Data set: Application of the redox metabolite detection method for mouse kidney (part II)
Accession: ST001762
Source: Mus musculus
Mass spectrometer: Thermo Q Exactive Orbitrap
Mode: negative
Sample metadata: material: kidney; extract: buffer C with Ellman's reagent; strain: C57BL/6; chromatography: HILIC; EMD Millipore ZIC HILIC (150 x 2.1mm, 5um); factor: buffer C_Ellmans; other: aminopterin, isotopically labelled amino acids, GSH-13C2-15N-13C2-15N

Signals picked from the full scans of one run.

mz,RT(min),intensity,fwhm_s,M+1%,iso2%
355.125,9.36,1.1e5,6,-,-
511.097,9.36,9.8e4,6,-,-
458.180,9.36,9.5e4,4,-,-
506.097,9.38,9.4e4,19,-,-
299.100,9.39,3.8e5,10,26,-
88.004,9.39,2.1e5,154,-,-
396.999,9.39,2.0e5,10,-,-
562.037,9.39,9.5e4,12,-,-
335.065,9.40,1.0e6,13,12,-
340.561,9.40,2.1e5,9,29,-
286.060,9.40,1.7e5,6,-,-
316.991,9.40,1.2e5,6,-,-
131.046,9.41,1.2e6,15,-,-
231.099,9.41,5.8e5,12,16,-
275.125,9.41,2.1e5,12,5,-
684.087,9.41,1.7e5,12,45,-
994.187,9.41,1.2e5,7,-,-
325.185,9.41,1.2e5,9,-,-
289.141,9.41,1.0e5,4,-,-
313.998,9.41,1.0e5,10,-,-
309.019,9.41,9.9e4,15,-,-
265.083,9.41,9.6e4,6,-,-
379.069,9.43,1.2e6,13,-,-
682.132,9.43,5.0e5,15,-,-
175.019,9.43,8.5e5,9,-,-
121.041,9.43,4.3e5,89,-,-
188.104,9.43,3.8e5,10,-,-
175.012,9.43,2.1e5,7,-,-
116.983,9.43,1.1e5,7,-,-
145.098,9.43,1.0e5,10,-,-
187.109,9.46,5.9e5,13,-,-
80.965,9.46,2.2e5,29,-,-
175.041,9.46,1.6e5,6,-,-
322.078,9.46,1.4e5,6,-,-
200.057,9.46,1.2e5,16,-,-
311.100,9.46,1.1e5,7,-,-
352.014,9.46,9.5e4,9,-,-
121.030,9.48,5.1e5,197,-,-
341.109,9.48,3.7e5,12,18,13
535.027,9.48,3.2e5,25,-,-
223.109,9.48,2.3e5,10,-,-
306.083,9.48,1.3e5,12,-,-
529.086,9.48,1.2e5,6,-,-
171.103,9.48,1.1e5,10,-,-
157.014,9.48,1.0e5,7,-,-
262.113,9.48,1.0e5,12,-,-
369.057,9.51,3.8e5,25,-,-
185.969,9.51,2.2e5,19,-,-
380.063,9.51,1.9e5,15,28,70
232.946,9.51,1.6e5,11,-,-
186.953,9.51,1.5e5,15,-,-
267.099,9.51,1.5e5,9,-,-
299.136,9.51,1.3e5,19,-,-
340.068,9.51,1.0e5,15,-,-
358.128,9.51,1.0e5,12,-,-
143.071,9.51,9.9e4,12,-,-
478.069,9.53,2.1e5,10,-,-
217.083,9.53,6.1e5,13,-,-
286.003,9.53,2.9e5,15,23,-
196.984,9.53,2.2e5,19,-,-
151.527,9.53,2.1e5,21,-,-
172.958,9.53,2.0e5,21,-,-
154.062,9.53,1.9e5,26,-,-
295.885,9.53,1.4e5,9,-,-
370.137,9.53,1.4e5,11,-,-
663.153,9.53,1.2e5,14,-,-
366.068,9.55,2.0e5,18,-,-
410.099,9.55,1.1e5,12,-,-
353.054,9.56,6.4e5,13,17,14
200.986,9.56,1.0e5,7,-,-
253.217,9.56,9.7e4,7,-,-
395.065,9.56,9.6e4,18,-,-
344.060,9.58,2.7e5,10,-,-
293.043,9.58,2.5e5,9,-,-
166.029,9.58,2.4e5,16,-,-
166.054,9.58,2.2e5,25,-,-
374.054,9.58,1.8e5,9,-,-
558.134,9.58,9.9e4,9,-,-
497.163,9.60,3.1e5,9,-,-
331.093,9.60,1.7e5,15,-,-
119.035,9.61,9.0e5,44,-,-
261.109,9.61,7.2e5,16,-,-
135.971,9.61,4.1e5,168,-,-
350.073,9.61,3.4e5,11,25,-
381.981,9.61,2.7e5,21,-,-
334.077,9.61,1.9e5,6,-,-
356.976,9.61,1.9e5,6,-,-
285.002,9.61,1.9e5,7,-,-
177.040,9.61,1.7e5,15,-,-
415.146,9.61,1.5e5,10,-,-
311.169,9.61,1.5e5,7,-,-
399.981,9.61,1.4e5,6,-,-
465.047,9.61,1.4e5,8,-,-
287.017,9.61,1.2e5,10,-,-
133.014,9.61,1.2e5,10,-,-
392.065,9.61,1.1e5,7,-,-
536.030,9.61,1.0e5,9,-,-
213.017,9.61,1.0e5,15,-,-
250.145,9.61,9.5e4,4,-,-
131.035,9.63,6.2e5,16,-,-
147.043,9.63,5.6e5,15,-,-
338.073,9.63,5.1e5,10,23,-
175.017,9.63,4.4e5,7,-,-
382.101,9.63,4.2e5,11,-,-
280.020,9.63,3.4e5,9,-,-
331.046,9.63,3.2e5,6,3,4
264.109,9.63,3.1e5,15,5,-
273.092,9.63,2.5e5,19,-,-
337.063,9.63,2.1e5,9,-,-
188.963,9.63,2.0e5,12,-,-
331.051,9.63,2.0e5,13,-,-
321.047,9.63,1.9e5,18,-,-
187.025,9.63,1.5e5,7,-,-
364.995,9.63,1.3e5,9,-,-
265.148,9.63,1.1e5,9,-,-
313.061,9.63,1.0e5,7,-,-
483.147,9.63,9.7e4,7,-,-
225.099,9.66,1.3e6,13,10,-
146.040,9.66,1.2e6,9,-,-
383.084,9.66,8.0e5,11,-,-
146.038,9.66,4.2e5,12,-,-
202.004,9.66,3.9e5,16,-,-
152.060,9.66,3.7e5,12,-,-
330.131,9.66,2.8e5,10,-,-
557.082,9.66,2.3e5,10,-,-
103.999,9.66,2.0e5,35,-,-
146.092,9.66,1.7e5,10,-,-
303.012,9.66,1.4e5,14,-,-
348.024,9.66,1.4e5,7,-,-
403.149,9.66,1.3e5,14,-,-
105.936,9.66,1.3e5,28,-,-
406.149,9.66,1.3e5,6,-,-
545.065,9.66,1.2e5,9,-,-
149.034,9.66,1.2e5,7,-,-
536.186,9.66,1.0e5,9,-,-
335.074,9.67,4.1e5,11,-,-
326.042,9.67,1.8e5,6,-,-
173.009,9.68,1.3e6,38,-,-
390.081,9.68,1.2e6,12,14,-
78.959,9.68,1.0e6,10,-,-
546.128,9.68,8.6e5,10,30,-
560.082,9.68,5.2e5,9,14,-
258.038,9.68,3.4e5,6,-,-
323.062,9.68,2.9e5,13,-,-
341.975,9.68,2.4e5,4,-,-
320.063,9.68,2.1e5,13,-,-
568.111,9.68,2.0e5,8,-,-
334.074,9.68,1.7e5,9,-,-
184.002,9.68,1.7e5,19,-,-
277.057,9.68,1.5e5,16,-,-
292.068,9.68,1.4e5,8,-,-
405.067,9.68,1.3e5,7,-,-
279.537,9.68,1.1e5,7,-,-
313.004,9.68,1.1e5,13,-,-
369.004,9.68,1.1e5,9,-,-
440.155,9.68,9.9e4,9,-,-
104.035,9.70,1.1e6,16,-,-
95.980,9.70,4.3e5,176,-,-
130.051,9.70,3.3e5,13,-,-
522.171,9.70,2.6e5,10,-,-
103.059,9.70,2.5e5,16,-,-
294.994,9.70,2.1e5,16,-,-
251.004,9.70,1.9e5,6,-,-
316.085,9.70,1.8e5,13,-,-
161.009,9.70,1.8e5,29,-,-
301.966,9.70,1.5e5,11,-,-
740.096,9.70,1.4e5,7,-,-
384.088,9.70,1.2e5,7,-,-
130.999,9.70,1.2e5,16,-,-
152.996,9.70,1.1e5,6,-,-
241.217,9.70,1.1e5,7,-,-
336.079,9.70,1.0e5,4,-,-
423.030,9.73,1.1e6,13,13,2
111.009,9.73,7.1e5,22,-,-
260.089,9.73,5.0e5,11,-,-
361.102,9.73,4.1e5,10,5,-
451.087,9.73,3.7e5,11,16,-
215.046,9.73,3.7e5,10,-,-
288.918,9.73,3.3e5,160,-,-
232.083,9.73,1.9e5,11,-,-
335.003,9.73,1.6e5,10,-,-
256.236,9.73,1.4e5,7,-,-
276.073,9.73,1.2e5,7,-,-
503.005,9.73,9.8e4,12,-,-
301.066,9.75,3.3e5,8,-,-
140.012,9.75,2.0e5,10,-,-
324.058,9.75,1.5e5,7,-,-
242.079,9.75,1.5e5,4,-,-
243.027,9.75,1.2e5,10,-,-
406.076,9.75,1.2e5,15,-,-
157.087,9.75,1.1e5,24,-,-
270.006,9.75,1.1e5,13,-,-
198.986,9.75,1.1e5,21,-,-
174.013,9.75,1.1e5,6,-,-
262.982,9.75,1.0e5,4,-,-
627.125,9.75,1.0e5,10,-,-
389.013,9.75,9.7e4,10,-,-
329.112,9.78,8.8e5,9,15,-
236.031,9.78,6.9e5,13,-,-
369.069,9.78,3.0e5,11,6,-
142.051,9.78,2.7e5,10,-,-
229.959,9.78,2.2e5,21,-,-
205.529,9.78,1.7e5,13,-,-
247.094,9.78,1.6e5,11,-,-
321.358,9.78,1.6e5,3,-,-
351.095,9.78,1.5e5,6,-,-
318.023,9.78,1.4e5,15,-,-
523.174,9.78,1.3e5,3,-,-
359.126,9.78,1.1e5,4,-,-
514.138,9.78,1.1e5,7,-,-
252.523,9.78,1.1e5,4,-,-
200.986,9.78,1.0e5,7,-,-
503.016,9.80,2.2e5,13,-,-
612.173,9.80,1.6e5,9,14,-
278.529,9.80,9.4e5,13,24,-
224.023,9.80,5.0e5,11,-,-
718.115,9.80,5.0e5,12,-,-
132.035,9.80,4.0e5,7,-,-
154.027,9.80,3.7e5,12,-,-
115.040,9.80,3.6e5,20,-,-
133.027,9.80,2.8e5,13,-,-
344.076,9.80,2.6e5,5,-,-
347.086,9.80,2.2e5,11,-,-
267.072,9.80,1.9e5,14,-,-
197.057,9.80,1.9e5,15,-,-
254.026,9.80,1.5e5,7,-,-
286.051,9.80,1.2e5,12,-,-
435.079,9.80,1.2e5,16,-,-
182.010,9.80,1.2e5,12,-,-
133.014,9.80,9.5e4,6,-,-
388.067,9.80,9.4e4,9,-,-
318.060,9.82,2.4e5,9,-,-
116.047,9.83,9.4e5,20,-,-
245.062,9.83,7.9e5,13,26,-
115.076,9.83,6.0e5,129,-,-
482.541,9.83,5.1e5,9,-,-
525.037,9.83,4.2e5,17,24,5
308.063,9.83,2.9e5,7,-,-
283.105,9.83,2.8e5,3,-,-
226.083,9.83,1.9e5,7,-,-
337.078,9.83,1.9e5,8,-,-
365.557,9.83,1.9e5,14,-,-
187.988,9.83,1.8e5,13,-,-
202.036,9.83,1.8e5,12,-,-
248.518,9.83,1.7e5,11,-,-
260.071,9.83,1.6e5,10,-,-
741.135,9.83,1.6e5,7,-,-
579.964,9.83,1.6e5,9,-,-
226.049,9.83,1.5e5,13,-,-
530.152,9.83,1.4e5,6,-,-
502.023,9.83,1.4e5,12,-,-
235.170,9.83,1.4e5,12,-,-
98.490,9.83,1.2e5,10,-,-
580.048,9.83,1.2e5,12,-,-
459.065,9.83,1.2e5,10,-,-
306.048,9.83,1.2e5,10,-,-
244.072,9.83,1.1e5,4,-,-
573.075,9.83,1.1e5,9,-,-
301.053,9.83,1.0e5,7,-,-
688.122,9.83,9.9e4,12,-,-
305.694,9.83,9.8e4,4,-,-
339.200,9.83,9.7e4,4,-,-
88.040,9.85,1.1e6,13,-,-
347.039,9.85,9.8e5,10,13,-
161.046,9.85,7.6e5,18,-,-
963.092,9.85,5.5e5,15,38,-
252.021,9.85,3.0e5,12,-,-
167.035,9.85,3.0e5,13,-,-
492.026,9.85,2.0e5,5,-,-
171.103,9.85,1.9e5,9,-,-
459.045,9.85,1.9e5,7,-,-
435.545,9.85,1.8e5,13,56,-
144.976,9.85,1.7e5,7,-,-
185.969,9.85,1.6e5,10,-,-
307.065,9.85,1.4e5,4,-,-
342.557,9.85,1.4e5,5,-,-
497.226,9.85,1.3e5,9,-,-
493.025,9.85,1.2e5,4,-,-
256.096,9.85,1.2e5,4,-,-
297.048,9.85,1.1e5,4,-,-
389.134,9.85,1.1e5,6,-,-
228.064,9.87,1.0e5,7,-,-
482.040,9.87,1.2e6,15,8,-
122.985,9.87,1.1e6,13,-,-
315.096,9.87,9.9e5,9,15,-
686.125,9.87,8.5e5,11,31,-
160.062,9.87,8.5e5,13,-,-
205.961,9.87,8.4e5,18,-,-
114.020,9.87,6.7e5,15,-,-
156.030,9.87,4.5e5,13,-,-
287.050,9.87,3.3e5,10,-,-
95.962,9.87,3.2e5,10,-,-
280.036,9.87,2.9e5,9,-,-
572.574,9.87,2.8e5,6,-,-
168.043,9.87,2.7e5,15,-,-
207.956,9.87,2.7e5,17,-,-
137.041,9.87,2.7e5,13,-,-
108.004,9.87,2.4e5,15,-,-
337.042,9.87,2.4e5,52,-,-
498.043,9.87,1.9e5,9,-,-
154.996,9.87,1.7e5,7,-,-
380.048,9.87,1.7e5,12,-,-
412.065,9.87,1.7e5,13,-,-
197.977,9.87,1.6e5,15,-,-
247.039,9.87,1.6e5,9,-,-
200.069,9.87,1.4e5,12,-,-
331.126,9.87,1.3e5,13,-,-
569.130,9.87,1.2e5,9,-,-
272.054,9.87,1.1e5,13,-,-
72.993,9.87,1.1e5,12,-,-
677.072,9.87,9.4e4,7,-,-
382.045,9.90,1.2e6,16,-,-
154.012,9.90,9.5e5,17,-,-
152.012,9.90,6.1e5,13,-,-
229.029,9.90,3.6e5,13,-,-
343.092,9.90,3.3e5,10,25,-
503.085,9.90,3.3e5,4,-,-
203.050,9.90,3.0e5,17,-,-
320.988,9.90,2.9e5,10,-,-
390.548,9.90,2.7e5,6,-,-
269.089,9.90,2.7e5,12,-,-
218.067,9.90,2.3e5,16,-,-
299.113,9.90,2.2e5,9,-,-
169.062,9.90,1.8e5,15,-,-
198.986,9.90,1.6e5,7,-,-
427.126,9.90,1.5e5,8,-,-
152.996,9.90,1.5e5,10,-,-
123.993,9.90,1.5e5,12,-,-
410.099,9.90,1.4e5,13,-,-
129.056,9.90,1.3e5,9,-,-
248.109,9.90,1.1e5,4,-,-
346.040,9.90,1.1e5,6,-,-
322.983,9.90,1.1e5,10,-,-
379.966,9.90,1.0e5,4,-,-
335.976,9.90,1.0e5,4,-,-
429.128,9.90,9.9e4,4,-,-
487.111,9.92,1.3e5,6,-,-
354.073,9.92,1.2e6,9,13,5
290.099,9.92,9.3e5,15,15,-
675.073,9.92,7.1e5,10,22,-
286.919,9.92,6.7e5,167,-,-
397.130,9.92,3.8e5,10,-,-
132.036,9.92,3.3e5,9,-,-
127.999,9.92,3.0e5,55,-,-
250.093,9.92,3.0e5,12,17,-
191.010,9.92,1.9e5,6,-,-
326.111,9.92,1.9e5,9,-,-
526.086,9.92,1.4e5,8,-,-
392.097,9.92,1.3e5,5,-,-
184.038,9.92,1.1e5,9,-,-
254.026,9.92,1.0e5,6,-,-
148.044,9.92,1.0e5,6,-,-
427.958,9.94,1.1e5,12,-,-
174.089,9.95,6.9e5,16,-,-
300.049,9.95,6.2e5,22,-,-
257.126,9.95,4.0e5,12,13,-
131.083,9.95,3.8e5,14,-,-
248.984,9.95,2.6e5,11,-,-
374.086,9.95,2.6e5,9,-,-
233.155,9.95,2.4e5,5,-,-
393.049,9.95,1.8e5,9,-,-
112.988,9.95,1.7e5,12,-,-
116.983,9.95,1.3e5,11,-,-
143.071,9.95,1.2e5,53,-,-
297.047,9.95,9.6e4,4,-,-
326.026,9.97,2.6e5,10,19,-
130.023,9.97,8.2e5,11,-,-
192.988,9.97,6.7e5,13,-,-
218.031,9.97,5.3e5,56,-,-
426.955,9.97,4.6e5,39,-,-
365.003,9.97,1.9e5,9,-,-
609.089,9.97,1.8e5,9,-,-
546.100,9.97,1.2e5,9,-,-
404.990,9.97,1.2e5,8,-,-
402.988,9.97,1.1e5,10,-,-
412.079,9.97,1.0e5,9,-,-
260.023,9.97,9.5e4,15,-,-
401.027,10.00,6.3e5,7,8,10
598.037,10.00,4.3e5,8,11,-
578.961,10.00,4.0e5,26,-,-
171.000,10.00,3.5e5,12,-,-
371.020,10.00,3.0e5,10,-,-
96.977,10.00,2.9e5,57,-,-
216.135,10.00,1.9e5,16,-,-
117.015,10.00,1.9e5,7,-,-
445.052,10.00,1.8e5,5,-,-
212.508,10.00,1.5e5,12,-,-
385.016,10.00,1.4e5,9,-,-
135.051,10.00,1.1e5,9,-,-
270.932,10.02,3.3e5,9,-,-
466.003,10.02,2.1e5,15,43,11
447.991,10.02,1.1e5,14,-,-
480.184,10.02,1.0e5,12,-,-
273.038,10.03,1.0e6,15,10,5
495.043,10.03,8.5e5,8,15,3
211.001,10.03,5.4e5,17,-,-
290.968,10.03,4.5e5,11,-,-
421.040,10.03,4.2e5,11,-,-
116.929,10.03,3.6e5,11,-,-
162.041,10.03,3.6e5,21,-,-
